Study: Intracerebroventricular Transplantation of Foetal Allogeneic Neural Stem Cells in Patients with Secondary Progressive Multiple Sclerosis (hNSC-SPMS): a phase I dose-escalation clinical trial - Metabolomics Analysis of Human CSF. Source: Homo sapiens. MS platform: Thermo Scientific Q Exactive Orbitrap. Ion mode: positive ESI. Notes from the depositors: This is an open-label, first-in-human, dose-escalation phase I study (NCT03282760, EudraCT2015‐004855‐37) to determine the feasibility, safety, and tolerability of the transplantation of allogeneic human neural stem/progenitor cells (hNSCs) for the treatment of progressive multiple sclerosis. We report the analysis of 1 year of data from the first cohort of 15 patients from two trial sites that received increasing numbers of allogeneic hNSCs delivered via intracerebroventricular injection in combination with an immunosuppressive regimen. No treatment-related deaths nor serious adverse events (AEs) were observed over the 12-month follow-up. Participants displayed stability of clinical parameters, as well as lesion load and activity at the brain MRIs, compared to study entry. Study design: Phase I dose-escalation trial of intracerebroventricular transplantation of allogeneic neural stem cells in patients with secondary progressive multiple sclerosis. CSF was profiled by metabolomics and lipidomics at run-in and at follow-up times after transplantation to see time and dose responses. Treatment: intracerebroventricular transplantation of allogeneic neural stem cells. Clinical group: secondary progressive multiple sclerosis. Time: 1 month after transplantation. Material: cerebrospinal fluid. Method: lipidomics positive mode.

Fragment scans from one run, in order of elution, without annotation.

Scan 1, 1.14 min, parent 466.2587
(86.8932,71)
(89.9385,70)
(119.1388,76)
(277.3216,100)
(389.9004,87)
(428.3047,94)

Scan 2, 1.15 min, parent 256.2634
(62.6381,36)
(76.3899,42)
(85.7147,41)
(89.5071,37)
(119.5929,44)
(120.6957,38)
(179.0346,49)
(201.9389,40)
(256.2632,100)

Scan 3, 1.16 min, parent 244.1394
(101.0089,11)
(119.0193,100)
(124.0245,2)
(137.0296,58)
(142.0351,61)
(143.0551,3)
(160.0455,31)
(161.0659,87)
(161.1197,2)
(179.0764,70)
(184.0825,3)
(203.1135,3)
(209.2567,2)
(221.1225,2)

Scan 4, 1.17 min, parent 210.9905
(103.9773,8)
(109.1016,14)
(133.9858,8)
(151.8821,8)
(169.0346,100)
(169.0523,71)
(193.1346,16)
(200.8394,8)

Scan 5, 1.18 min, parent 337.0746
(50.0235,2)
(96.8706,3)
(213.2224,3)
(337.0749,100)

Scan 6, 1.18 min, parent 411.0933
(105.9981,1)
(266.0475,1)
(301.2114,1)
(372.1124,1)
(411.0936,100)

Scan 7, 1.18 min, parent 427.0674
(63.3009,83)
(67.9203,75)
(108.4859,89)
(119.4565,95)
(154.0401,100)
(260.0036,99)

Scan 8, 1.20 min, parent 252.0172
(56.0442,3)
(62.9799,3)
(72.1007,4)
(73.9765,3)
(114.1266,4)
(149.0450,8)
(150.0449,9)
(167.0554,57)
(168.0556,100)
(210.1037,33)
(211.8739,4)
(229.0012,37)
(229.0212,9)
(230.9986,9)
(247.0123,16)
(249.0102,6)

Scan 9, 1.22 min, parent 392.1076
(73.0476,14)
(91.0579,100)
(92.0569,14)
(92.0619,12)
(126.9494,12)
(167.0555,14)
(168.0554,13)
(169.0522,14)
(217.2340,12)
(223.0636,13)
(224.0647,34)
(225.0417,14)
(225.0615,27)
(226.0425,33)
(226.0624,30)
(227.0406,27)
(228.0410,37)
(301.0583,33)
(302.0584,44)
(343.9985,18)
(345.9773,34)
(360.0258,28)

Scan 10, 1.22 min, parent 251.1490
(133.0649,2)
(149.0449,14)
(167.0554,100)
(169.0349,3)
(191.0922,2)
(209.1024,23)
(228.0221,2)
(230.0018,2)

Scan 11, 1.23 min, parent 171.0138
(72.0452,74)
(84.8925,34)
(89.0713,100)
(90.9814,39)
(107.0863,39)
(126.0922,59)
(128.1069,75)

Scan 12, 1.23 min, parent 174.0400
(86.8976,30)
(88.0759,35)
(98.8525,31)
(169.0346,100)

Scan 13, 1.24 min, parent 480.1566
(91.0579,84)
(143.8644,82)
(174.8289,96)
(317.1591,87)
(359.0288,100)

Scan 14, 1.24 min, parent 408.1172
(73.0476,24)
(91.0580,100)
(342.9965,20)
(344.9774,37)
(359.0280,85)
(389.1793,5)

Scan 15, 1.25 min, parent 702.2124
(90.0444,58)
(91.0577,87)
(107.8543,61)
(117.8537,66)
(171.9658,74)
(355.0736,100)
(372.0508,70)
(407.0830,76)
(470.1357,72)

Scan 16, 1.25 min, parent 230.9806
(60.3372,94)
(60.6524,94)
(61.3037,91)
(62.6378,93)
(65.0661,88)
(70.4866,100)
(87.6358,91)
(88.4242,88)
(105.1402,91)

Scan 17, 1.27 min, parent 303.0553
(85.9940,33)
(137.1660,32)
(258.8440,32)
(261.0298,52)
(270.1649,31)
(303.0566,100)

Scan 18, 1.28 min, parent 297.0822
(56.9379,2)
(73.0477,14)
(91.0580,22)
(178.0888,2)
(188.1471,2)
(225.0433,17)
(227.0221,2)
(265.0195,6)
(266.9991,19)
(274.3256,2)
(281.0505,32)
(283.0305,100)

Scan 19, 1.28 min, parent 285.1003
(88.9481,2)
(209.0314,2)
(224.0647,4)
(225.0425,100)
(225.0618,53)
(226.0444,6)
(227.0212,16)
(227.0406,80)
(229.0011,8)
(229.0197,6)
(247.0116,5)
(280.7774,2)

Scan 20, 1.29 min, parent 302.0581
(60.0849,11)
(60.9719,11)
(105.9153,12)
(284.0468,18)
(302.0599,100)

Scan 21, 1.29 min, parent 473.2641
(59.0614,100)
(82.0407,45)
(321.7231,49)
(370.8981,51)
(413.0652,61)
(415.0448,56)

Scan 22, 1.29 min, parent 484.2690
(85.8995,31)
(135.0809,46)
(209.1166,100)
(301.6786,32)
(335.0726,31)

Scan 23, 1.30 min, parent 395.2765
(64.8288,11)
(89.3700,13)
(92.1553,16)
(97.6872,15)
(106.7417,14)
(114.4109,18)
(199.6684,16)
(269.9594,16)
(395.2760,100)

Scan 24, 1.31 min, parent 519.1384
(70.2930,43)
(73.6320,53)
(82.6669,51)
(92.1616,100)
(134.3920,50)
(144.2234,52)
(183.4168,51)
(185.3369,52)
(205.9685,51)
(299.0612,94)
(354.0625,47)

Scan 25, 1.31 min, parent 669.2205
(57.0748,35)
(59.0612,100)
(67.0464,31)
(172.1581,45)

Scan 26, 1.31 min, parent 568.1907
(53.4175,62)
(53.5148,62)
(54.5716,65)
(63.7234,59)
(78.2578,69)
(81.5844,75)
(90.1349,72)
(91.3287,65)
(227.8114,77)
(446.3121,75)
(494.8856,100)

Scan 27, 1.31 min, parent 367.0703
(51.1853,63)
(77.8139,70)
(162.0161,100)
(235.8831,81)
(266.8435,86)

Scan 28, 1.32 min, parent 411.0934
(81.0710,2)
(121.9546,1)
(146.9914,1)
(277.9810,2)
(319.7326,2)
(411.0935,100)

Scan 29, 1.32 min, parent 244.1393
(80.0491,1)
(101.0089,11)
(119.0192,100)
(124.0245,2)
(137.0295,59)
(139.0140,1)
(142.0350,60)
(143.0561,2)
(160.0455,29)
(161.0658,89)
(179.0394,2)
(179.0764,65)
(184.0819,5)
(203.1129,3)
(223.7954,2)

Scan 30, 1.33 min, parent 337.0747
(51.9055,16)
(62.9186,17)
(88.9091,22)
(172.9798,22)
(337.0740,100)

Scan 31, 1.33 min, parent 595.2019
(50.9822,40)
(59.0613,100)
(189.8078,49)
(249.7157,48)
(327.1774,44)
(350.9560,43)

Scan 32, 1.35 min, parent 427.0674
(65.2263,81)
(176.3969,81)
(235.2149,86)
(274.7941,100)
(340.6031,89)

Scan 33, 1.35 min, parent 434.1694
(50.4773,67)
(52.8671,78)
(53.9524,70)
(72.2392,76)
(92.8308,94)
(93.7395,100)
(94.3963,81)
(160.6487,83)

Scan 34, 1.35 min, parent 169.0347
(58.0755,21)
(62.0692,20)
(86.0971,28)
(99.1192,29)
(109.0652,42)
(121.0040,25)
(169.0350,100)

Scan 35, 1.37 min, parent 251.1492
(65.8984,2)
(75.0447,4)
(135.0805,4)
(149.0451,14)
(167.0555,100)
(169.0349,3)
(209.1022,24)

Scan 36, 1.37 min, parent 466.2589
(153.1314,43)
(158.9365,44)
(191.1081,100)
(209.1156,50)

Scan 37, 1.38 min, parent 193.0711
(52.9686,28)
(55.8957,27)
(75.0082,27)
(105.8989,30)
(151.0422,32)
(169.0346,77)
(169.0527,100)
(170.0327,38)
(175.1485,44)
(175.8072,39)

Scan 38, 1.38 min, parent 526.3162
(135.0806,100)
(166.8886,85)
(209.1157,95)
(221.0250,77)
(468.2066,92)
(491.0607,92)

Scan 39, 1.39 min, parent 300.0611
(53.9478,3)
(56.0449,2)
(57.0637,2)
(89.9037,3)
(93.9883,3)
(102.1253,3)
(248.7890,3)
(282.0521,3)
(284.0304,4)
(286.0291,9)
(300.0622,100)

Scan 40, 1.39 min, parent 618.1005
(123.6112,86)
(126.5420,91)
(156.1263,89)
(215.8205,96)
(325.6504,94)
(326.4592,100)

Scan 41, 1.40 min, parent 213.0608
(50.2469,36)
(61.0745,38)
(66.3577,44)
(83.5570,42)
(171.0140,100)
(171.0313,79)

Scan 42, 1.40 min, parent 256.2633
(108.0267,32)
(180.8111,34)
(256.2636,100)

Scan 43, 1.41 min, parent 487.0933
(196.0715,74)
(199.7919,72)
(405.9470,79)
(487.0940,100)

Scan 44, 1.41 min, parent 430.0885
(53.0493,45)
(73.0476,46)
(91.0575,100)
(134.1042,48)
(179.9597,49)
(360.0281,81)

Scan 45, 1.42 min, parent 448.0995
(69.8813,75)
(76.0490,97)
(163.0452,95)
(310.1618,92)
(333.8376,100)
(334.3583,95)
(362.2458,91)
(387.3028,97)

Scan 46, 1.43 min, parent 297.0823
(73.0476,10)
(74.9785,1)
(91.0580,24)
(207.0328,2)
(224.2730,1)
(225.0430,14)
(251.0045,2)
(265.0202,5)
(266.9988,18)
(281.0503,26)
(283.0303,100)

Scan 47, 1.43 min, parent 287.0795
(97.9373,20)
(173.9929,19)
(227.0217,100)
(227.0394,29)
(229.0011,63)
(229.0397,18)
(247.0113,33)

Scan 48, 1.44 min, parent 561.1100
(58.0422,45)
(65.0315,54)
(328.6758,61)
(561.1110,100)

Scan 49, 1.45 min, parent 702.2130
(88.0061,49)
(91.0580,100)
(229.9667,59)
(299.0623,80)
(429.1008,67)
(594.3329,69)

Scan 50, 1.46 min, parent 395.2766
(52.7404,15)
(59.3037,15)
(60.7000,15)
(64.4782,15)
(76.5859,15)
(179.3783,21)
(201.6723,18)
(209.1196,23)
(242.5096,18)
(395.2767,100)

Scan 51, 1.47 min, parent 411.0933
(50.0216,1)
(53.2308,1)
(85.2500,2)
(119.9419,1)
(196.3376,2)
(223.6886,2)
(411.0936,100)

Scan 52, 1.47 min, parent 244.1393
(82.9984,1)
(101.0088,7)
(119.0192,100)
(124.0247,2)
(137.0296,58)
(139.8844,2)
(142.0350,61)
(143.0556,3)
(160.0454,25)
(161.0408,5)
(161.0659,87)
(179.0764,73)
(184.0820,5)
(203.1132,2)

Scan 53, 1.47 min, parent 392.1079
(91.0579,100)
(149.0233,43)
(224.0652,67)
(225.0419,46)
(225.0613,58)
(226.0427,56)
(226.0635,68)
(227.0398,52)
(302.0609,89)
(308.3633,35)

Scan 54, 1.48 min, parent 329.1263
(58.9453,11)
(65.9441,10)
(104.9928,49)
(211.2000,10)
(211.9264,10)
(214.1935,11)
(227.0220,100)
(229.0012,29)
(247.0083,11)

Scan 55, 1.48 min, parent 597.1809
(59.0612,100)
(220.8290,23)
(429.9719,24)
(593.0543,28)

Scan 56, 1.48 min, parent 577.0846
(115.8901,100)
(143.8433,77)
(212.0846,89)
(213.8673,92)
(251.0638,87)
(535.2975,96)

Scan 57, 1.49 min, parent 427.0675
(50.0186,83)
(50.4638,80)
(65.7360,92)
(69.1997,100)
(83.3546,92)
(95.7688,92)
(128.4797,89)
(374.8377,99)

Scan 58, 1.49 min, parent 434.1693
(62.9823,32)
(75.9248,30)
(84.0809,35)
(91.0579,100)
(112.0792,31)
(223.0627,44)
(299.0609,40)
(300.0397,33)
(311.3257,33)

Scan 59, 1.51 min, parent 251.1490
(135.0802,2)
(149.0449,11)
(167.0554,100)
(169.0347,4)
(209.1024,23)

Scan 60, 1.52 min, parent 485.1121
(56.9584,1)
(60.0584,1)
(82.0626,1)
(485.1127,100)

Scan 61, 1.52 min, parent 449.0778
(50.9993,6)
(73.0475,27)
(91.0580,100)
(93.0548,24)
(127.9279,7)
(165.8615,8)
(167.0560,16)
(168.0553,8)
(169.0521,9)
(344.9762,28)
(361.0261,18)
(362.0256,19)
(363.0237,45)
(415.0333,18)

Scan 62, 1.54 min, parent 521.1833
(52.1521,2)
(55.2188,2)
(59.0613,100)
(77.1747,2)
(81.8347,2)
(142.9706,2)
(269.3742,2)
(444.7615,2)

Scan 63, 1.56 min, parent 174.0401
(151.0234,13)
(156.1007,10)
(169.0347,100)
